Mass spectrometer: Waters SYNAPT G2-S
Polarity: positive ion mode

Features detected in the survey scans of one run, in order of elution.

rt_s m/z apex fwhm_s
166 219.101 3.5e3 37
166 276.126 3.0e3 63
171 421.147 4.2e3 30
171 323.146 3.0e3 89
175 177.128 4.2e3 51
175 339.140 2.8e3 47
175 381.188 2.0e3 118
180 248.092 4.7e3 99
180 173.096 4.5e3 64
180 246.112 3.9e3 51
180 617.233 3.7e3 17
180 407.087 3.3e3 25
183 194.118 3.3e3 25
187 463.156 4.6e3 30
187 601.114 3.7e3 30
187 196.134 3.4e3 33
187 275.127 2.8e3 33
192 284.147 4.4e3 60
192 153.019 4.2e3 47
192 194.082 4.0e3 14
196 337.162 5.1e3 84
196 339.122 4.4e3 21
196 173.083 4.0e3 35
196 261.110 3.6e3 47
196 245.154 2.7e3 51
196 145.089 2.7e3 30
196 221.154 2.6e3 89
196 419.132 2.0e3 35
196 310.165 1.6e3 21
201 268.154 4.4e3 64
201 279.120 4.4e3 63
201 293.172 4.2e3 26
201 471.219 2.3e3 21
201 391.172 1.9e3 76
204 342.135 4.2e3 42
204 631.125 2.8e3 46
204 357.133 2.3e3 55
204 395.168 2.2e3 30
209 335.146 3.7e3 97
209 277.104 3.6e3 16
209 349.163 1.5e3 21
213 307.152 4.8e3 59
213 339.177 3.6e3 92
213 374.252 3.6e3 34
213 305.135 3.1e3 93
213 248.130 2.2e3 21
213 341.139 1.9e3 76
213 289.104 1.9e3 71
213 365.194 1.9e3 88
213 363.177 1.8e3 92
213 367.208 1.8e3 75
213 304.116 1.7e3 42
217 273.167 5.0e3 16
217 319.152 3.3e3 121
217 367.135 2.7e3 29
217 474.231 1.9e3 21
217 271.097 1.6e3 37
217 453.172 1.5e3 93
222 829.179 2.9e3 29
222 109.065 2.5e3 26
222 317.136 2.3e3 38
225 283.151 2.8e3 21
225 279.170 1.7e3 22
225 261.148 1.4e3 76
225 327.176 1.2e3 33
230 370.222 3.5e3 29
230 439.192 2.5e3 45
230 229.142 2.4e3 26
230 220.098 2.2e3 17
230 211.131 1.4e3 129
230 333.168 1.0e3 29
234 181.086 4.9e3 17
234 373.163 3.4e3 13
234 198.113 2.8e3 43
234 399.270 1.9e3 96
239 205.084 5.1e3 24
239 398.253 4.7e3 24
239 411.234 3.1e3 21
239 225.148 2.8e3 29
239 350.163 2.2e3 26
239 174.058 2.0e3 16
239 407.203 1.4e3 42
239 318.134 1.4e3 29
242 207.138 4.9e3 21
242 367.171 3.2e3 24
242 429.172 2.2e3 24
246 217.082 5.1e3 26
246 211.169 4.6e3 17
246 401.178 3.1e3 76
246 183.115 2.4e3 42
246 231.100 1.5e3 67
246 229.086 1.3e3 29
251 149.060 4.5e3 22
251 315.023 4.3e3 26
251 344.153 2.8e3 21
251 359.148 2.4e3 21
251 315.121 1.7e3 29
251 161.133 1.3e3 62
251 199.112 1.1e3 50
255 289.142 3.1e3 29
